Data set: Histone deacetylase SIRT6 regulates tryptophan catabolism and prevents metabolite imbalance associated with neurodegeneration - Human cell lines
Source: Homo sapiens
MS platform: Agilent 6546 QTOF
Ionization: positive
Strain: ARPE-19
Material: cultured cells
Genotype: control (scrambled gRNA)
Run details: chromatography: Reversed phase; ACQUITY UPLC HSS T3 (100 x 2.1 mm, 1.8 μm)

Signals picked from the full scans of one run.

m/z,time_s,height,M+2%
118.094,46,3.5e4,-
118.094,64,3.4e4,-
263.244,70,9.7e4,-
102.617,70,7.2e4,-
194.762,70,5.0e4,-
320.301,70,2.6e4,-
85.088,71,8.1e4,-
58.065,71,5.9e4,-
176.091,71,3.5e4,-
685.281,71,2.1e4,-
213.103,71,2.0e4,-
109.597,72,1.2e5,-
172.180,72,3.7e4,-
94.103,72,3.6e4,-
86.594,72,2.6e4,-
101.083,72,2.1e4,-
180.990,74,4.3e4,-
139.963,74,3.1e4,-
355.974,74,3.1e4,-
97.968,74,3.0e4,-
335.461,74,2.6e4,-
149.953,75,1.2e5,-
190.979,75,1.2e5,64
255.939,75,1.1e5,18
141.006,75,7.9e4,-
151.949,75,7.3e4,-
194.975,75,4.9e4,-
153.948,75,4.7e4,-
93.504,75,4.5e4,-
354.129,75,3.9e4,-
263.933,75,3.6e4,-
296.965,75,3.6e4,-
339.086,75,3.4e4,-
79.586,75,3.4e4,-
72.990,75,2.5e4,-
337.089,75,2.5e4,-
94.502,75,2.3e4,-
341.084,75,2.2e4,-
95.545,75,2.1e4,-
146.497,75,2.0e4,-
304.959,75,1.9e4,-
79.991,75,1.7e4,-
95.501,75,1.7e4,-
73.989,75,1.7e4,-
112.112,76,9.7e4,-
325.627,76,5.2e4,-
149.597,76,3.6e4,-
143.003,76,3.5e4,-
265.930,76,2.5e4,-
83.036,76,2.4e4,-
83.536,76,2.2e4,-
138.107,76,2.1e4,-
143.997,76,1.7e4,-
130.522,77,1.4e5,-
82.022,77,1.4e5,-
128.019,77,1.2e5,16
77.993,77,1.1e5,-
82.537,77,1.0e5,-
156.014,77,1.0e5,-
102.034,77,9.3e4,-
103.123,77,9.0e4,-
169.046,77,6.9e4,19
132.077,77,6.7e4,-
109.578,77,6.4e4,-
62.024,77,6.0e4,-
117.594,77,5.3e4,-
72.081,77,5.0e4,-
263.146,77,4.9e4,-
83.517,77,4.7e4,-
50.988,77,4.5e4,-
131.521,77,4.5e4,-
51.985,77,4.4e4,-
82.014,77,4.3e4,-
94.591,77,4.3e4,-
161.128,77,4.2e4,-
67.021,77,3.8e4,-
308.217,77,3.3e4,-
82.039,77,3.1e4,-
93.011,77,2.7e4,-
170.041,77,2.6e4,-
302.624,77,2.5e4,-
171.005,77,2.5e4,-
114.987,77,2.5e4,-
84.081,77,2.4e4,-
254.986,77,2.3e4,-
192.061,77,2.2e4,-
89.107,77,2.0e4,-
91.014,77,1.7e4,-
78.994,77,1.7e4,-
118.498,77,1.7e4,-
359.614,77,1.7e4,-
114.562,79,1.4e5,-
198.087,79,6.9e4,-
117.997,79,6.9e4,-
110.509,79,6.7e4,-
145.558,79,6.2e4,-
131.023,79,5.6e4,-
309.974,79,5.3e4,-
182.962,79,4.8e4,-
337.969,79,4.8e4,-
241.999,79,4.5e4,-
268.948,79,4.1e4,-
121.068,79,3.9e4,-
198.940,79,3.8e4,-
138.511,79,3.7e4,-
353.946,79,3.5e4,-
130.086,79,3.5e4,-
423.954,79,3.4e4,-
70.980,79,3.3e4,-
129.979,79,3.2e4,-
280.993,79,3.2e4,-
234.181,79,3.1e4,-
69.983,79,2.9e4,-
338.969,79,2.8e4,-
425.952,79,2.7e4,-
407.102,79,2.7e4,-
382.928,79,2.6e4,-
339.967,79,2.6e4,-
96.011,79,2.5e4,-
61.509,79,2.3e4,-
218.149,79,2.2e4,-
310.975,79,2.1e4,-
270.945,79,2.0e4,-
281.978,79,1.8e4,-
269.012,79,1.8e4,-
312.920,79,1.6e4,-
160.181,80,6.8e4,-
133.097,80,5.2e4,-
51.057,80,4.3e4,-
311.972,80,2.6e4,-
269.948,80,1.9e4,-
476.906,81,1.0e5,-
140.068,81,9.6e4,-
544.893,81,9.0e4,-
220.934,81,7.5e4,-
152.947,81,6.9e4,-
169.094,81,5.5e4,-
288.921,81,5.5e4,-
249.095,81,5.2e4,-
65.013,81,5.1e4,-
658.873,81,4.7e4,-
279.229,81,4.1e4,-
136.969,81,3.8e4,-
266.927,81,3.6e4,-
204.236,81,2.8e4,-
307.260,81,2.4e4,-
498.901,82,1.0e5,-
566.888,82,8.1e4,-
634.875,82,7.4e4,-
612.881,82,7.4e4,-
132.003,82,6.9e4,-
218.186,82,6.9e4,-
384.966,82,6.8e4,-
702.863,82,6.4e4,-
242.925,82,5.5e4,-
582.272,82,5.5e4,-
168.147,82,5.1e4,-
770.850,82,4.7e4,-
106.950,82,4.2e4,-
790.847,82,4.0e4,-
858.834,82,3.8e4,-
838.837,82,3.7e4,-
618.895,82,3.5e4,-
926.820,82,3.0e4,-
708.864,82,2.9e4,-
722.858,82,2.7e4,-
298.187,82,2.6e4,-
906.824,82,2.5e4,-
866.821,82,2.5e4,-
174.938,82,2.3e4,-
934.808,82,2.1e4,-
994.807,82,2.1e4,-
228.955,82,2.0e4,-
974.808,82,2.0e4,-
654.870,82,2.0e4,-
474.935,84,1.3e5,-
496.917,84,1.1e5,-
564.904,84,1.1e5,-
632.891,84,8.3e4,-
573.944,84,7.4e4,-
225.205,84,5.5e4,-
700.878,84,5.5e4,-
662.871,84,4.6e4,-
572.902,84,4.5e4,-
594.884,84,4.3e4,-
684.853,84,3.7e4,-
752.841,84,2.8e4,-
730.846,84,2.8e4,-
798.834,84,2.5e4,-
820.829,84,2.3e4,-
640.881,84,2.3e4,-
300.895,85,1.3e5,-
368.882,85,9.7e4,-
436.870,85,7.3e4,-
197.100,85,2.7e4,-
219.083,85,2.5e4,-
184.073,86,7.3e4,-
191.077,86,6.5e4,-
227.954,86,5.3e4,-
258.110,86,3.1e4,-
271.077,86,2.8e4,-
124.037,86,2.8e4,-
327.051,86,2.5e4,-
238.045,86,2.5e4,-
113.021,86,1.7e4,-
145.037,86,1.7e4,-
283.069,87,1.1e5,-
264.013,87,1.1e5,-
261.088,87,9.6e4,-
296.065,87,7.5e4,-
219.026,87,5.0e4,-
266.011,87,3.4e4,-
96.922,87,2.9e4,-
138.906,89,1.1e5,-
140.903,89,7.8e4,-
254.823,89,4.4e4,-
215.223,96,1.1e5,-
203.223,96,1.1e5,-
216.922,96,1.6e4,-
206.894,97,5.4e4,-
208.891,97,3.6e4,-
266.849,97,2.6e4,-
264.852,97,2.6e4,-
324.808,97,2.4e4,-
322.810,97,2.3e4,-
382.766,97,2.3e4,-
440.724,97,1.9e4,-
158.165,97,1.9e4,-
399.144,99,2.9e4,-
299.043,99,2.4e4,-
958.314,99,1.8e4,-
265.111,100,1.4e5,-
372.737,100,1.1e5,-
258.817,100,1.1e5,-
316.776,100,1.0e5,-
430.696,100,9.8e4,-
312.782,100,9.7e4,-
432.693,100,9.4e4,-
374.734,100,9.1e4,-
490.651,100,7.0e4,-
488.654,100,6.4e4,-
370.740,100,5.7e4,-
434.690,100,5.4e4,-
782.441,100,5.2e4,-
548.610,100,5.2e4,-
219.026,100,5.0e4,-
606.569,100,4.9e4,-
428.699,100,4.8e4,-
784.438,100,4.4e4,-
492.648,100,4.4e4,-
160.034,100,4.3e4,-
608.565,100,4.2e4,-
780.444,100,4.1e4,-
272.794,100,4.0e4,-
376.731,100,4.0e4,-
546.613,100,3.7e4,-
330.753,100,3.5e4,-
550.607,100,3.5e4,-
604.571,100,3.2e4,-
275.951,100,3.1e4,-
388.711,100,3.0e4,-
448.667,100,3.0e4,-
446.670,100,2.9e4,-
666.524,100,2.9e4,-
664.527,100,2.8e4,-
798.415,100,2.8e4,-
390.708,100,2.7e4,-
786.435,100,2.5e4,-
486.657,100,2.5e4,-
506.625,100,2.3e4,-
332.750,100,2.3e4,-
271.964,100,2.3e4,-
778.446,100,2.2e4,-
610.563,100,2.2e4,-
796.418,100,2.2e4,-
504.628,100,2.1e4,-
662.530,100,2.1e4,-
261.011,100,2.1e4,-
800.412,100,2.0e4,-
253.969,100,2.0e4,-
328.756,100,1.9e4,-
722.485,100,1.9e4,-
724.483,100,1.9e4,-
564.584,100,1.8e4,-
154.026,100,1.8e4,-
494.645,100,1.8e4,-
318.969,100,1.7e4,-
214.006,100,1.7e4,-
624.539,100,1.7e4,-
668.521,100,1.7e4,-
508.622,100,1.7e4,-
217.992,100,1.6e4,-
552.604,100,1.6e4,-
622.542,100,1.6e4,-
143.031,101,4.2e4,-
318.773,101,3.5e4,-
338.101,101,3.1e4,-
270.797,101,3.0e4,-
122.071,101,1.7e4,-
436.687,101,1.7e4,-
200.974,102,9.0e4,-
258.933,102,6.0e4,-
157.010,102,4.3e4,-
136.048,102,3.4e4,-
316.891,102,3.4e4,-
227.223,102,3.4e4,-
318.888,102,2.3e4,-
374.850,102,2.1e4,-
260.930,102,1.9e4,-
170.117,102,1.9e4,-
360.083,102,1.8e4,-
653.888,104,1.1e5,39
711.847,104,7.3e4,67
203.150,104,6.6e4,-
771.802,104,4.0e4,-
769.805,104,3.9e4,-
232.061,104,3.4e4,-
793.784,104,3.0e4,-
791.787,104,3.0e4,-
116.078,104,2.9e4,-
851.743,104,2.6e4,-
328.891,104,2.5e4,-
909.701,104,2.4e4,-
849.744,104,2.2e4,-
967.660,104,2.1e4,-
773.800,104,1.7e4,-
589.921,104,1.6e4,-
132.077,105,1.1e5,-
134.027,105,9.6e4,-
220.008,105,7.0e4,-
162.050,105,5.8e4,-
369.249,105,4.4e4,-
248.951,105,4.1e4,-
270.933,105,3.4e4,-
212.974,105,3.2e4,-
222.005,105,2.4e4,-
210.079,105,2.4e4,-
327.158,105,2.1e4,-
150.112,105,2.0e4,-
169.010,105,2.0e4,-
723.784,105,1.9e4,-
611.902,105,1.8e4,-
325.142,105,1.8e4,-
248.035,105,1.7e4,-
489.953,106,8.9e4,-
491.950,106,7.0e4,-
903.013,106,5.1e4,-
549.909,106,5.1e4,-
924.995,106,5.1e4,-
547.911,106,4.7e4,-
881.031,106,4.6e4,-
368.028,106,4.4e4,-
390.010,106,4.2e4,-
607.867,106,4.0e4,-
681.120,106,3.8e4,-
946.977,106,3.8e4,-
127.073,106,3.4e4,-
110.060,106,3.2e4,-
665.826,106,2.9e4,-
605.870,106,2.7e4,-
447.968,106,2.4e4,-
144.102,106,2.2e4,-
609.864,106,2.0e4,-
132.987,106,1.9e4,-
663.828,106,1.8e4,-
549.084,107,8.5e4,-
346.046,107,7.7e4,-
566.063,107,7.0e4,-
571.066,107,6.1e4,-
588.045,107,4.5e4,-
859.049,107,3.4e4,-
610.027,107,2.9e4,-
155.042,107,2.5e4,-
72.081,109,1.4e5,-
158.045,109,1.4e5,-
299.959,109,1.3e5,-
316.938,109,1.2e5,-
381.103,109,1.1e5,-
417.048,109,1.1e5,-
456.009,109,9.1e4,-
230.990,109,8.8e4,-
242.001,109,8.7e4,-
235.993,109,8.1e4,-
544.081,109,7.1e4,-
357.918,109,7.1e4,-
280.091,109,6.8e4,-
279.974,109,6.4e4,-
252.972,109,6.1e4,-
748.995,109,5.5e4,-
770.977,109,4.9e4,-
301.956,109,4.8e4,-
359.915,109,4.4e4,-
318.935,109,4.2e4,-
792.958,109,4.2e4,-
374.897,109,4.2e4,-
727.014,109,4.0e4,-
765.974,109,3.8e4,-
274.954,109,3.6e4,-
787.956,109,3.5e4,-
809.938,109,3.4e4,-
